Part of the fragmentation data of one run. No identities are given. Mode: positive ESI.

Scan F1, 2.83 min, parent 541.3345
mz | INTENSITY
116.0724 | 11
142.0932 | 8
143.1212 | 17
155.1215 | 10
157.1347 | 23
164.0445 | 6
171.1068 | 7
183.1124 | 16
185.1072 | 8
185.1330 | 20
201.1207 | 7
213.1218 | 13
226.1676 | 10
242.1508 | 100
243.1526 | 10
256.1664 | 10
272.0760 | 6
293.1681 | 11
297.1536 | 6
313.2231 | 46
327.1995 | 23
341.2175 | 73
342.2164 | 16
342.2399 | 12
345.1386 | 7
357.1646 | 6
426.2704 | 21
539.2584 | 7

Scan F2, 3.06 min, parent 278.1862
mz | INTENSITY
97.0818 | 5
115.0433 | 7
120.0838 | 14
124.0888 | 5
125.1026 | 6
136.0100 | 5
147.0484 | 8
149.0255 | 6
151.0400 | 5
155.0894 | 4
159.0693 | 5
165.0701 | 6
168.1147 | 4
175.0409 | 100
175.0733 | 6
179.0413 | 5
191.0242 | 7
199.0709 | 6
202.0619 | 4
202.1063 | 19
216.1268 | 10
219.0342 | 6
231.0642 | 12
233.1280 | 4
258.1701 | 17
259.0594 | 41
260.0687 | 8
265.0429 | 5

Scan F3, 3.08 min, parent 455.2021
mz | INTENSITY
102.0593 | 2
105.0752 | 3
116.0635 | 2
120.0876 | 7
121.0864 | 4
131.0557 | 2
132.0849 | 49
141.1067 | 3
147.0617 | 3
150.0955 | 3
171.1142 | 3
175.1284 | 3
178.0887 | 84
179.0893 | 5
200.1400 | 3
217.1709 | 4
228.1383 | 6
229.1267 | 2
250.1047 | 3
252.1100 | 2
259.0745 | 2
278.1008 | 17
279.1075 | 4
291.1682 | 5
296.1140 | 100
297.1136 | 10
298.1188 | 2
339.1055 | 2

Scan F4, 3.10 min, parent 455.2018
mz | INTENSITY
98.1019 | 2
105.0751 | 3
116.0737 | 1
119.0376 | 3
120.0849 | 7
130.0679 | 4
132.0581 | 1
132.0848 | 71
133.0897 | 5
144.1057 | 4
178.0885 | 100
179.0903 | 14
180.0952 | 1
200.1397 | 3
217.1785 | 2
228.1376 | 2
250.1076 | 7
251.1126 | 1
278.1018 | 13
279.1042 | 4
291.1744 | 2
292.1775 | 2
296.1122 | 86
297.1133 | 8
298.1171 | 1
337.1757 | 2
381.0883 | 1
455.1988 | 4

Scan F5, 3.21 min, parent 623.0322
mz | INTENSITY
269.9388 | 4
287.9468 | 5
289.9430 | 8
290.9279 | 5
291.9401 | 4
331.9536 | 12
351.9618 | 9
353.9556 | 6
373.9630 | 4
393.9698 | 23
395.9661 | 5
413.9781 | 16
415.9723 | 15
455.9877 | 21
457.9824 | 7
475.9931 | 25
477.9893 | 40
478.9873 | 5
540.0062 | 100
541.0093 | 11
558.0180 | 36
559.0204 | 4
623.0330 | 92

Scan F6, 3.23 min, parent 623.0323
mz | INTENSITY
125.9954 | 4
269.9380 | 4
287.9469 | 5
289.9438 | 6
290.9290 | 4
291.9393 | 4
331.9545 | 11
333.9494 | 4
351.9608 | 10
353.9561 | 5
373.9631 | 5
393.9711 | 22
395.9647 | 4
413.9763 | 15
415.9726 | 15
455.9867 | 20
457.9832 | 7
475.9934 | 21
477.9891 | 37
540.0059 | 100
541.0086 | 12
558.0175 | 34
623.0318 | 96

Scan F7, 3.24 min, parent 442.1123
mz | INTENSITY
102.0941 | 3
150.0463 | 3
177.0203 | 5
213.1234 | 4
213.1608 | 3
233.0959 | 3
255.0947 | 10
268.0988 | 7
289.0830 | 5
305.0774 | 7
326.1309 | 20
327.1348 | 7
333.0473 | 4
333.0733 | 5
349.0707 | 5
351.0490 | 39
352.0566 | 5
359.0546 | 4
369.0589 | 57
370.0644 | 16
377.0648 | 57
378.0644 | 17
380.1191 | 4
395.0743 | 100
396.0772 | 24
397.0844 | 3
439.2144 | 9
440.2172 | 5

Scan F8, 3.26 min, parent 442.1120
mz | INTENSITY
120.0846 | 12
132.0741 | 6
175.1086 | 7
184.0745 | 7
185.0995 | 7
185.1649 | 12
186.1721 | 8
251.1461 | 6
255.0959 | 9
266.0864 | 16
268.0957 | 97
269.0982 | 23
277.0479 | 9
310.1412 | 7
313.1585 | 6
326.1303 | 18
327.1396 | 14
351.0492 | 50
352.0545 | 9
356.1504 | 7
359.0472 | 12
369.0555 | 63
371.0609 | 6
377.0654 | 50
378.0688 | 15
395.0762 | 100
396.0776 | 26
439.2192 | 18

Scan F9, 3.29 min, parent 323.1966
mz | INTENSITY
97.0701 | 5
112.0795 | 5
114.1311 | 100
115.1341 | 12
120.0845 | 45
125.0278 | 5
128.1466 | 30
129.0695 | 5
144.0861 | 5
145.0511 | 7
146.0642 | 9
153.0137 | 5
158.1174 | 6
161.1336 | 5
166.0919 | 6
174.0936 | 37
175.0957 | 11
186.9383 | 4
202.0878 | 10
206.0788 | 5
213.1253 | 5
215.1433 | 5
220.0922 | 14
221.1068 | 7
247.1838 | 6
259.0196 | 4
279.0909 | 7
314.0588 | 4

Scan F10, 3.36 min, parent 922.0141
mz | INTENSITY
129.1062 | 2
138.0568 | 3
204.0757 | 2
213.1263 | 5
215.1776 | 3
229.1607 | 3
234.1209 | 3
301.0666 | 13
305.1451 | 4
365.1888 | 2
400.1847 | 2
437.2794 | 2
472.0613 | 3
495.1496 | 3
517.2942 | 2
603.1927 | 2
613.1694 | 2
622.0219 | 5
643.9984 | 3
677.9762 | 5
678.9826 | 2
699.0613 | 2
747.8209 | 2
757.9695 | 3
764.2078 | 2
789.9964 | 3
900.0637 | 2
922.0160 | 100

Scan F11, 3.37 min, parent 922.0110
mz | INTENSITY
213.1223 | 2
223.1277 | 2
231.0769 | 2
271.9850 | 2
290.1364 | 3
301.0662 | 14
301.1611 | 2
302.0717 | 5
303.0673 | 3
304.0911 | 2
310.1727 | 4
334.1088 | 2
392.9910 | 2
485.1168 | 2
508.1325 | 2
542.1638 | 2
554.9383 | 2
561.2006 | 2
584.1920 | 2
588.2088 | 3
607.3359 | 2
617.1922 | 3
677.9850 | 2
684.3264 | 2
708.8884 | 2
721.0883 | 2
790.0043 | 4
922.0142 | 100

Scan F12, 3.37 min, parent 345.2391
mz | INTENSITY
111.0742 | 5
114.0998 | 7
114.1331 | 100
115.1348 | 16
120.0869 | 13
141.0565 | 5
175.0501 | 5
175.1224 | 32
185.1048 | 10
188.0643 | 5
209.1180 | 6
214.1661 | 5
218.1271 | 6
230.1325 | 5
231.0827 | 5
233.1341 | 6
233.1638 | 26
234.1672 | 10
243.0601 | 5
243.1406 | 6
256.0553 | 6
261.1592 | 10
271.1742 | 14
281.1990 | 6
283.0635 | 11
287.1205 | 5
288.2078 | 13
297.1629 | 5

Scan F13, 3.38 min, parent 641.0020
mz | INTENSITY
128.0764 | 10
171.1130 | 9
187.1055 | 13
206.0465 | 9
213.1275 | 14
215.0955 | 9
229.1566 | 23
256.1245 | 23
282.1431 | 16
300.1504 | 40
301.1761 | 9
343.2029 | 12
349.0021 | 9
369.2096 | 33
370.2321 | 13
379.1585 | 10
413.1779 | 9
413.2389 | 47
467.1537 | 10
468.1192 | 9
477.2272 | 10
498.2908 | 22
525.2290 | 9
602.0210 | 100
603.0245 | 21
619.9583 | 12
639.3584 | 11
641.0036 | 27

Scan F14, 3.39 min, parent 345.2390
mz | INTENSITY
95.0913 | 3
100.1184 | 10
109.0339 | 2
110.1131 | 2
112.0899 | 3
114.1313 | 100
115.0902 | 2
115.1335 | 3
120.0822 | 17
142.0933 | 3
169.0857 | 2
175.1219 | 17
176.1156 | 3
185.1054 | 5
186.1226 | 5
188.0941 | 2
196.1091 | 5
198.1588 | 2
219.0644 | 3
227.1745 | 3
233.1641 | 22
250.1521 | 2
261.1215 | 3
261.1589 | 13
262.1625 | 2
271.1769 | 6
288.2043 | 10
289.2052 | 3

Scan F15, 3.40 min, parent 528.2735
mz | INTENSITY
120.0848 | 3
125.0216 | 2
126.0267 | 4
127.0154 | 2
127.0363 | 22
128.0386 | 2
129.0317 | 3
143.0331 | 2
149.0994 | 1
171.0264 | 5
172.0300 | 1
184.0915 | 78
185.0996 | 100
186.1063 | 22
187.0956 | 4
188.1032 | 2
203.1171 | 1
228.0818 | 3
229.0913 | 2
230.0985 | 6
253.1324 | 2
264.1695 | 2
283.1877 | 2
407.1984 | 4
484.2835 | 31
485.2873 | 6
486.2942 | 2
528.2692 | 3

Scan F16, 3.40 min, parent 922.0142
mz | INTENSITY
127.0375 | 3
195.0760 | 3
197.1327 | 3
284.0043 | 3
301.0652 | 4
302.1129 | 2
305.1051 | 2
310.1742 | 2
316.0908 | 2
329.1791 | 2
364.0570 | 2
425.0908 | 3
433.0285 | 2
557.2151 | 2
578.7059 | 2
590.1525 | 2
624.0711 | 3
624.1919 | 2
630.5882 | 2
660.0456 | 2
677.9652 | 3
708.2258 | 2
782.2671 | 2
789.9742 | 4
806.1356 | 2
922.0128 | 100

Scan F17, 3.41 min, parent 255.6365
mz | INTENSITY
95.0550 | 8
99.0507 | 11
102.0840 | 14
109.0645 | 26
110.0787 | 9
121.1040 | 14
123.1200 | 12
124.1264 | 10
127.0370 | 100
131.0505 | 10
137.1019 | 11
143.0885 | 10
145.0538 | 26
151.0827 | 13
153.0770 | 9
154.1226 | 31
155.1283 | 13
159.0640 | 11
183.0636 | 12
184.0779 | 15
186.1067 | 22
193.1352 | 17
202.1108 | 36
227.1446 | 9
229.0501 | 9
230.0967 | 17
240.1404 | 23
245.1484 | 8

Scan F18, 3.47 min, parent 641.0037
mz | INTENSITY
102.0620 | 10
119.0899 | 13
147.1715 | 9
173.0189 | 9
186.0989 | 10
187.1121 | 17
213.1226 | 10
215.1384 | 12
216.1486 | 11
227.1769 | 13
257.1106 | 28
288.1389 | 9
298.1429 | 10
367.0874 | 11
370.1891 | 59
371.1960 | 12
386.1948 | 10
386.2324 | 16
421.0543 | 9
440.2910 | 15
455.2530 | 11
456.9294 | 11
525.1902 | 10
595.2587 | 10
601.9357 | 11
602.0252 | 100
603.0260 | 11
638.3557 | 11

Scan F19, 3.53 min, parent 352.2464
mz | INTENSITY
95.0896 | 1
100.1171 | 13
102.0985 | 1
114.1318 | 39
115.1342 | 4
120.0832 | 7
132.0820 | 16
133.0858 | 3
135.0813 | 2
170.1244 | 1
175.1213 | 6
183.1194 | 1
185.1049 | 5
192.1032 | 100
193.1069 | 13
233.1678 | 13
234.1721 | 2
261.1640 | 3
273.0377 | 1
285.1919 | 4
289.2018 | 1
302.1962 | 1
302.2136 | 2

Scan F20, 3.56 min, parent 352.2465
mz | INTENSITY
100.1174 | 26
101.1210 | 3
107.0909 | 2
114.0926 | 2
114.1325 | 100
115.1345 | 12
120.0844 | 16
128.1116 | 6
132.0768 | 2
143.0815 | 3
156.1078 | 2
158.0910 | 3
175.1211 | 17
176.1170 | 2
177.0560 | 2
185.1039 | 11
186.1079 | 2
192.1018 | 20
224.1594 | 2
233.1647 | 24
234.1682 | 5
244.1331 | 2
261.1590 | 9
261.2014 | 2
285.1923 | 5
291.1722 | 2
302.2169 | 9
335.1452 | 2

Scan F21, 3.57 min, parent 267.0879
mz | INTENSITY
105.0758 | 8
123.0442 | 11
135.0871 | 8
138.0622 | 9
147.0505 | 10
149.0639 | 35
159.1166 | 12
161.0599 | 8
162.0671 | 7
163.0779 | 17
164.0335 | 10
175.0788 | 35
177.0578 | 100
178.0624 | 11
179.0718 | 11
190.0500 | 13
191.0716 | 11
194.0865 | 10
197.1416 | 8
201.0621 | 18
203.0683 | 40
205.0545 | 22
206.0607 | 9
207.0663 | 20
219.0455 | 20
219.0658 | 30
220.0726 | 14
249.0830 | 7

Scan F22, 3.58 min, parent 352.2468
mz | INTENSITY
100.1160 | 27
114.1323 | 100
115.1355 | 10
120.0843 | 18
121.0883 | 5
128.1133 | 2
130.0706 | 2
141.0648 | 2
156.1047 | 5
175.1208 | 21
176.1257 | 2
185.1042 | 18
192.1039 | 3
233.1649 | 32
234.1691 | 5
235.0677 | 2
242.1919 | 2
243.1748 | 2
253.1640 | 3
261.1616 | 5
262.1598 | 4
268.0987 | 2
284.2139 | 2
285.1941 | 6
302.2140 | 5
303.2250 | 3
305.1799 | 2
307.1053 | 3

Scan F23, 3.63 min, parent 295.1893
mz | INTENSITY
102.0987 | 8
123.1238 | 9
140.0006 | 6
145.0528 | 10
159.0649 | 11
165.0002 | 9
189.0566 | 7
191.0377 | 13
202.1097 | 27
203.1154 | 16
205.0803 | 23
206.0706 | 9
209.0307 | 6
209.1337 | 7
213.0775 | 12
219.0099 | 6
225.0691 | 12
231.1015 | 6
233.0663 | 12
234.0765 | 16
235.0244 | 7
235.0623 | 25
237.0209 | 19
238.0190 | 8
247.0839 | 8
255.0291 | 9
257.0695 | 6
295.1871 | 100

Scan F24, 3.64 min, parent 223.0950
mz | INTENSITY
97.0281 | 16
99.9879 | 15
109.0749 | 16
116.0099 | 18
119.0574 | 15
123.0776 | 27
133.0738 | 18
141.0239 | 22
141.0581 | 14
147.0778 | 15
148.0829 | 18
149.0250 | 27
150.0951 | 89
152.1025 | 36
153.1112 | 17
167.0770 | 22
175.0757 | 23
177.0007 | 17
177.9637 | 21
179.0687 | 22
180.0635 | 15
189.0240 | 22
194.0844 | 44
195.0895 | 100
197.1004 | 16
200.1053 | 20
203.0558 | 16
205.0502 | 15

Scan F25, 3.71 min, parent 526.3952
mz | INTENSITY
116.0757 | 2
118.1269 | 9
128.1111 | 2
197.1667 | 4
199.1820 | 19
200.1861 | 3
215.1763 | 100
216.1798 | 12
217.1844 | 1
227.1761 | 18
228.1779 | 2
312.2291 | 2

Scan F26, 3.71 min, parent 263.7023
mz | INTENSITY
116.0740 | 7
118.1097 | 5
118.1271 | 35
119.1292 | 8
120.0869 | 6
128.0647 | 5
130.1148 | 5
131.0612 | 5
138.1068 | 7
145.0531 | 7
149.0596 | 7
150.0999 | 5
161.0958 | 5
169.1045 | 7
172.9977 | 5
181.1341 | 6
183.1473 | 6
197.1636 | 24
199.1822 | 63
200.1837 | 17
201.1283 | 7
203.0094 | 5
205.1293 | 5
207.0684 | 5
215.1763 | 100
216.1810 | 17
227.1749 | 30
245.2274 | 6

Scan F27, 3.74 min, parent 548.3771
mz | INTENSITY
129.0664 | 4
147.1226 | 6
154.0682 | 4
159.0842 | 3
169.0697 | 3
185.1284 | 3
186.0289 | 3
188.0811 | 3
202.0732 | 4
203.1461 | 3
224.0436 | 4
231.0609 | 4
237.1544 | 19
238.1607 | 4
249.1354 | 4
265.1028 | 4
270.1511 | 3
281.0795 | 5
289.0905 | 5
304.0739 | 5
306.2121 | 10
326.9361 | 3
329.1376 | 3
365.0329 | 3
393.1524 | 4
451.1989 | 3
515.2760 | 4
548.3775 | 100

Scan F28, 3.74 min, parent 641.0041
mz | INTENSITY
129.1110 | 6
138.0599 | 6
163.1222 | 7
185.1224 | 7
271.0705 | 8
284.1821 | 7
314.1294 | 6
321.1887 | 6
329.1238 | 6
341.2258 | 6
397.2260 | 6
475.0968 | 6
497.1282 | 6
513.2421 | 6
517.9933 | 7
533.2039 | 6
582.0149 | 7
601.9064 | 6
602.0206 | 100
603.0224 | 11
604.0299 | 7
607.2733 | 6
616.2594 | 7
637.3526 | 11
638.3558 | 14
639.2037 | 6
639.3464 | 7
641.0013 | 8

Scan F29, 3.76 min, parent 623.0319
mz | INTENSITY
269.9389 | 4
287.9459 | 5
289.9439 | 6
290.9279 | 5
291.9395 | 4
329.9601 | 4
331.9530 | 11
333.9500 | 4
351.9594 | 8
353.9556 | 5
373.9632 | 4
393.9705 | 23
395.9650 | 4
413.9766 | 14
415.9717 | 12
455.9865 | 19
457.9820 | 6
475.9935 | 22
477.9891 | 38
478.9827 | 4
540.0063 | 100
541.0084 | 11
558.0168 | 33
559.0207 | 4
623.0322 | 90

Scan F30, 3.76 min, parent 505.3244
mz | INTENSITY
157.1360 | 14
183.1514 | 24
185.1289 | 37
186.1374 | 6
211.1451 | 65
212.1501 | 5
214.1204 | 18
214.1576 | 8
215.1421 | 11
228.1377 | 6
232.1771 | 4
242.1507 | 44
243.1553 | 4
282.1773 | 7
283.1830 | 4
285.1970 | 19
296.1965 | 100
297.2032 | 16
299.1741 | 18
299.2025 | 8
313.1869 | 51
314.1898 | 10
327.2095 | 9
328.2034 | 4
370.2457 | 4
381.2499 | 24
382.2476 | 15
398.2409 | 12

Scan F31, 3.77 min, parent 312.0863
mz | INTENSITY
99.0490 | 5
103.0627 | 7
112.0864 | 6
118.0721 | 5
120.0845 | 28
123.1278 | 5
131.0899 | 4
133.1098 | 4
142.0763 | 5
143.0914 | 9
145.0551 | 6
164.0372 | 13
165.0218 | 50
182.0599 | 4
194.0780 | 5
194.1042 | 6
197.0620 | 5
218.0707 | 7
220.0812 | 8
238.0896 | 9
248.0702 | 9
249.0730 | 7
264.0637 | 14
265.0685 | 7
266.0804 | 100
267.0831 | 18
268.0972 | 6
270.1334 | 5

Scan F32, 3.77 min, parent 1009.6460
mz | INTENSITY
211.1469 | 13
242.1457 | 10
296.1981 | 12
299.1708 | 25
313.1880 | 28
314.1949 | 10
327.1987 | 24
381.2497 | 100
382.2571 | 16
398.2406 | 75
399.2418 | 31
412.2521 | 14
509.3092 | 14
565.3576 | 11
594.3506 | 10
598.3937 | 15
608.3743 | 13
612.4148 | 37
613.3985 | 12
693.4315 | 27
694.4078 | 10
694.4532 | 15
778.4836 | 32
779.4797 | 12
906.5595 | 20
907.5409 | 10
991.6384 | 13
992.6239 | 9

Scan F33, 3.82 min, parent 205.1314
mz | INTENSITY
116.0626 | 8
117.0569 | 5
121.0453 | 5
121.0690 | 5
130.0356 | 5
144.0455 | 42
145.0497 | 7
145.1003 | 4
152.0536 | 5
153.0459 | 8
154.0415 | 6
155.0875 | 5
159.0412 | 6
170.0648 | 4
171.0524 | 5
179.0613 | 100
180.0768 | 4
197.0720 | 19
203.0652 | 13

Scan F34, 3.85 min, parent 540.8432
mz | INTENSITY
171.1115 | 19
183.1513 | 28
185.1024 | 21
186.1036 | 45
197.1326 | 17
211.1416 | 73
214.1215 | 42
214.1588 | 24
215.1463 | 14
232.1680 | 13
256.1649 | 23
271.1793 | 12
284.1833 | 13
285.1569 | 62
296.1966 | 100
297.2067 | 23
299.1738 | 34
300.1674 | 17
313.1843 | 30
339.1976 | 14
356.2292 | 23
370.2010 | 12
381.2488 | 45
384.2233 | 98
385.2242 | 15
469.2765 | 22
496.3285 | 16
509.2971 | 12

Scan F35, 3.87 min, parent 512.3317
mz | INTENSITY
157.1365 | 16
158.1412 | 3
183.1512 | 25
185.1298 | 27
211.1455 | 64
212.1497 | 9
213.1655 | 3
214.1200 | 3
214.1555 | 11
215.1395 | 6
228.1355 | 19
232.1673 | 5
242.1503 | 99
243.1519 | 13
268.2032 | 5
284.1946 | 6
285.1975 | 4
296.1975 | 100
297.1995 | 18
299.2068 | 28
300.2101 | 4
313.1862 | 13
327.2018 | 91
328.2044 | 15
381.2480 | 39
382.2494 | 6
412.2548 | 15
509.3079 | 8

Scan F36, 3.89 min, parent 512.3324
mz | INTENSITY
157.1370 | 16
183.1523 | 33
184.1551 | 5
185.1308 | 27
185.1606 | 5
186.1272 | 4
211.1455 | 56
212.1477 | 12
213.1612 | 7
214.1558 | 10
215.1408 | 5
228.1358 | 19
232.1624 | 4
242.1497 | 90
243.1522 | 12
284.1991 | 5
296.1960 | 100
297.1996 | 12
299.2076 | 29
300.2097 | 5
313.1854 | 10
327.2011 | 71
328.2032 | 13
381.2498 | 38
382.2503 | 10
384.2562 | 4
412.2535 | 9
509.3142 | 5

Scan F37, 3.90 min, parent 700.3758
mz | INTENSITY
100.1178 | 66
101.1186 | 7
142.0889 | 11
180.1042 | 5
185.1006 | 6
214.0888 | 16
215.0908 | 6
233.1300 | 10
247.1803 | 26
248.1872 | 6
261.1248 | 15
275.1753 | 73
276.1786 | 15
279.1687 | 7
295.1100 | 16
327.1678 | 5
358.2080 | 14
359.2185 | 8
408.1942 | 15
422.2117 | 100
423.2144 | 28
424.2037 | 11
471.2942 | 14
535.2957 | 30
536.3010 | 16
636.3665 | 7
637.3823 | 5
643.9974 | 6

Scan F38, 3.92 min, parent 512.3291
mz | INTENSITY
116.0752 | 31
183.1508 | 38
185.1312 | 24
185.1664 | 15
211.1450 | 89
214.1178 | 10
214.1550 | 21
215.1460 | 10
216.1453 | 9
228.1362 | 43
242.1524 | 72
243.1529 | 13
284.1924 | 10
285.1971 | 13
295.1613 | 9
296.1962 | 100
297.2002 | 36
299.2078 | 31
300.2081 | 12
313.1872 | 25
314.1891 | 9
327.2032 | 65
328.2020 | 20
341.2152 | 10
381.2498 | 50
412.2577 | 22
413.2551 | 16
509.3234 | 12

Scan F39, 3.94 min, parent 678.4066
mz | INTENSITY
100.1178 | 34
101.1199 | 6
114.0984 | 4
176.0817 | 4
193.0849 | 3
199.1836 | 3
210.1563 | 5
227.1801 | 4
229.1477 | 3
233.1702 | 2
245.1664 | 3
247.1813 | 52
248.1865 | 10
259.1824 | 5
273.1433 | 3
274.1320 | 2
275.1761 | 100
276.1790 | 17
291.1532 | 5
357.2155 | 8
375.2125 | 3
388.2581 | 80
389.2550 | 9
390.2637 | 3
455.2649 | 3
501.3421 | 44
502.3462 | 19
503.3432 | 5

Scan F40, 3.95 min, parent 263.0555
mz | INTENSITY
102.0969 | 1
115.0569 | 2
118.0453 | 3
119.0568 | 2
124.0154 | 1
126.0263 | 2
127.0354 | 1
133.0673 | 4
137.0669 | 1
137.1007 | 2
146.0400 | 10
156.9940 | 2
160.9454 | 2
161.0630 | 100
162.0635 | 5
176.0601 | 1
184.0093 | 1
189.0566 | 38
190.0572 | 5
201.0583 | 2
202.9706 | 2
203.0329 | 1
217.0490 | 2
223.0325 | 1
241.0794 | 2
245.0453 | 74
246.0450 | 11
261.0523 | 1

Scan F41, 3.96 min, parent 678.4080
mz | INTENSITY
100.1172 | 29
114.0982 | 7
142.0886 | 7
210.1510 | 9
211.1479 | 3
215.1579 | 4
227.1775 | 9
228.1326 | 3
245.1663 | 4
247.1811 | 48
248.1798 | 4
273.1485 | 5
275.1754 | 100
276.1768 | 15
277.1822 | 4
291.1553 | 5
351.2158 | 4
357.2165 | 10
374.2435 | 6
375.2480 | 3
388.2594 | 55
389.2605 | 20
390.2575 | 4
497.2727 | 3
501.3408 | 50
502.3447 | 14
503.3405 | 5
622.0256 | 3

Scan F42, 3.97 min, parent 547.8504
mz | INTENSITY
143.1207 | 15
171.1154 | 8
183.1482 | 13
184.1521 | 10
211.1455 | 57
214.1154 | 6
214.1566 | 11
215.1406 | 7
228.1327 | 15
232.1683 | 9
242.1491 | 5
256.1644 | 19
268.1631 | 7
296.1972 | 100
297.1986 | 15
298.2093 | 5
299.1723 | 22
313.1860 | 78
314.1859 | 21
327.2043 | 6
370.2452 | 10
381.2487 | 39
382.2489 | 14
384.2284 | 8
398.2400 | 64
399.2385 | 18
483.2874 | 12
509.3086 | 13

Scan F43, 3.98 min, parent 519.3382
mz | INTENSITY
100.1163 | 5
104.1125 | 5
157.1349 | 16
183.1513 | 32
184.1554 | 6
185.1300 | 25
211.1463 | 71
214.1555 | 9
215.1455 | 6
242.1510 | 75
243.1500 | 12
256.1659 | 16
284.2000 | 4
296.1961 | 100
297.1986 | 15
299.1690 | 5
299.2031 | 11
313.1857 | 5
313.2219 | 23
319.1320 | 5
327.2022 | 45
328.2051 | 10
341.2204 | 40
342.2270 | 7
381.2481 | 33
382.2521 | 6
426.2789 | 5
509.3088 | 9

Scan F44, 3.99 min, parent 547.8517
mz | INTENSITY
123.1184 | 9
143.1202 | 17
183.1504 | 29
211.1455 | 67
214.1203 | 17
214.1540 | 24
215.1391 | 22
217.0803 | 8
228.1318 | 18
232.1698 | 12
256.1704 | 20
268.1656 | 9
285.1890 | 9
296.1978 | 91
297.1974 | 22
299.1690 | 25
313.1839 | 100
314.1893 | 21
381.2472 | 30
382.2531 | 28
398.2376 | 61
399.2343 | 13
407.2214 | 12
459.2267 | 14
483.2838 | 21
494.0031 | 9
509.3087 | 18
545.3022 | 12

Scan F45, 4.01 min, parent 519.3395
mz | INTENSITY
157.1033 | 8
157.1363 | 13
163.1480 | 6
183.1530 | 14
185.1004 | 22
185.1297 | 18
199.1408 | 6
211.1445 | 62
212.1511 | 6
214.1559 | 7
215.1373 | 11
217.1214 | 6
230.0979 | 8
242.1498 | 51
243.1562 | 10
247.1768 | 8
296.1949 | 100
297.1991 | 13
299.2080 | 9
313.2133 | 10
327.2023 | 27
341.2156 | 49
342.2231 | 11
381.2480 | 25
391.2437 | 5
412.2548 | 9
426.2682 | 11
509.3064 | 9

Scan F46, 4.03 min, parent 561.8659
mz | INTENSITY
171.1513 | 19
183.1492 | 16
199.1461 | 21
211.1445 | 37
214.1225 | 8
214.1566 | 15
215.1409 | 13
228.1332 | 23
232.1681 | 8
242.1552 | 7
251.0693 | 9
284.1973 | 17
296.1971 | 100
297.1996 | 20
313.1861 | 11
327.2014 | 35
328.2018 | 6
341.2192 | 88
342.2219 | 15
381.2498 | 45
382.2515 | 12
398.2737 | 16
412.2528 | 16
426.2710 | 82
427.2755 | 18
509.3088 | 19
511.3231 | 13
512.3200 | 10

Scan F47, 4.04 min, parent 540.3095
mz | INTENSITY
126.0277 | 6
127.0362 | 10
136.0978 | 2
167.1471 | 2
177.0500 | 3
185.0999 | 100
186.0716 | 2
186.1060 | 29
187.0970 | 7
202.0987 | 3
229.0867 | 4
230.0986 | 14
231.0970 | 3
232.0866 | 3
236.1237 | 5
237.1205 | 3
245.0836 | 4
264.1543 | 2
266.1037 | 2
269.0679 | 2
288.2424 | 3
313.2195 | 2
404.2455 | 2
422.2414 | 2
428.2644 | 2
496.3096 | 2
497.3208 | 2
537.3127 | 3

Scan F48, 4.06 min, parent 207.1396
mz | INTENSITY
95.0542 | 63
103.0591 | 22
105.0755 | 15
107.0544 | 100
108.0574 | 19
119.0525 | 14
121.0688 | 40
123.0498 | 30
123.0867 | 8
123.1175 | 6
125.0736 | 6
126.0573 | 7
133.0669 | 13
134.0719 | 12
135.0833 | 25
137.0650 | 17
139.0693 | 8
143.0524 | 6
145.0717 | 6
146.0762 | 27
149.0610 | 23
149.1009 | 10
150.0691 | 12
151.0801 | 13
161.0962 | 50
162.1016 | 6
163.1146 | 6
178.1017 | 15

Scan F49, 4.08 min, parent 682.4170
mz | INTENSITY
100.1174 | 46
101.1209 | 4
114.0950 | 1
142.0889 | 5
199.1801 | 1
210.1508 | 8
227.1769 | 9
233.1690 | 2
247.1806 | 48
248.1845 | 10
261.1585 | 1
275.1754 | 100
276.1797 | 15
295.1655 | 7
296.1691 | 1
357.2169 | 11
358.2195 | 2
360.2650 | 2
374.2458 | 2
388.2581 | 60
389.2621 | 15
390.2661 | 2
404.2533 | 2
501.3420 | 51
502.3443 | 15
503.3481 | 3
517.3322 | 2

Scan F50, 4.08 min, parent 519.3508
mz | INTENSITY
100.1176 | 100
101.1197 | 8
120.0842 | 6
132.1058 | 26
133.1075 | 4
161.1001 | 6
173.1364 | 7
185.1330 | 11
187.1495 | 20
191.1445 | 4
201.1274 | 4
203.1446 | 5
211.1441 | 6
215.1451 | 4
233.1627 | 16
242.1519 | 4
245.1887 | 10
247.1809 | 62
248.1855 | 10
275.1749 | 74
276.1777 | 8
296.1968 | 6
388.2586 | 14
389.2600 | 5
419.2913 | 4
437.3055 | 5
473.3247 | 15
474.3286 | 5

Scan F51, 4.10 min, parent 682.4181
mz | INTENSITY
100.1175 | 49
101.1205 | 4
114.0955 | 2
114.1330 | 1
120.0831 | 1
142.0883 | 4
210.1502 | 6
211.1499 | 2
227.1766 | 6
228.1791 | 2
233.1678 | 2
247.1805 | 51
248.1842 | 9
249.1799 | 1
261.1604 | 1
275.1754 | 100
276.1773 | 15
277.1780 | 1
295.1654 | 9
357.2158 | 9
358.2159 | 2
374.2423 | 3
388.2584 | 60
389.2619 | 12
390.2682 | 3
501.3428 | 51
502.3471 | 15
503.3549 | 2

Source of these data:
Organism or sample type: Trachymyrmex septentrionalis fungus garden with Trichoderma
Mass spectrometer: impact
Preparation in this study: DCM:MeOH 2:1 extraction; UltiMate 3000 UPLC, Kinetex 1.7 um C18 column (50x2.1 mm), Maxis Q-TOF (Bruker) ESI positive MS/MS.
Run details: material: fungus garden; extract: dichloromethane-methanol 2:1; treatment: Trichoderma sp. JKS1921
Title: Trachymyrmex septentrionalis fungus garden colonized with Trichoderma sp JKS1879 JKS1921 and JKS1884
